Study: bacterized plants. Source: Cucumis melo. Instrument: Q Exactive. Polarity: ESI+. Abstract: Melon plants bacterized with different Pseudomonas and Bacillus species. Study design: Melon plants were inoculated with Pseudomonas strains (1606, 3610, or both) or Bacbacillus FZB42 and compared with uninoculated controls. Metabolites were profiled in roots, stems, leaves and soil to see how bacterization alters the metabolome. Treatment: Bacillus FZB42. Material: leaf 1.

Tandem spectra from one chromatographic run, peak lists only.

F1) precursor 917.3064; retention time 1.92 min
strong (>30%): 561.1949 379.0990 203.0525
medium (5-30%): 381.1313 185.0416

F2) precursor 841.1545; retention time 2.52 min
strong (>30%): 387.0398 369.0288
medium (5-30%): 795.1414 693.1091 675.1083 657.0964 471.0561 453.0525 411.0388 405.0454 399.0393 393.0288
weak (<5%): 417.0517 387.0866 381.0277 351.0179

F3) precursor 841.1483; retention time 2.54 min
strong (>30%): 387.0390 369.0283
medium (5-30%): 795.1497 693.1094 675.1033 411.0395 399.0388 393.0290 381.0290 375.0189
weak (<5%): 279.9797

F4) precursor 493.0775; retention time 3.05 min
strong (>30%): 493.0775 255.0154
medium (5-30%): 447.2084 417.0692 333.1762 272.9819 261.0941 243.0833 196.9740 179.0074 155.0181
weak (<5%): 145.0337 143.8858

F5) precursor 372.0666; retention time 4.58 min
strong (>30%): 174.9922 98.9842
medium (5-30%): 327.0085 251.0002

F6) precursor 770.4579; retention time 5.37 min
strong (>30%): 184.0733
medium (5-30%): 611.4302 277.1794 137.0596 124.9995 86.0964
weak (<5%): 629.4370 569.3543

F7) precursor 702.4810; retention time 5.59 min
strong (>30%): 184.0734
medium (5-30%): 573.4880 124.9998 86.0966
weak (<5%): 95.0856 93.0700

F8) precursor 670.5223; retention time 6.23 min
strong (>30%): 119.0856
medium (5-30%): 589.4470 351.2162 313.2724 295.1901 277.1793 137.0598

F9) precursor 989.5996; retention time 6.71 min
strong (>30%): 989.6011 711.3033 710.2922 651.2805
medium (5-30%): 707.9025 577.2473 567.2559 560.3647 507.2404 267.9703 267.1840 145.8374 139.1586 94.1124 91.9090 89.0496

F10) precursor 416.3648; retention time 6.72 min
strong (>30%): 416.3651 151.0755
medium (5-30%): 191.1068 177.0912 152.0831 150.0677
weak (<5%): 164.0833

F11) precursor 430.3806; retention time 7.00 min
strong (>30%): 430.3806 165.0912 164.0834
medium (5-30%): 205.1227 136.0883
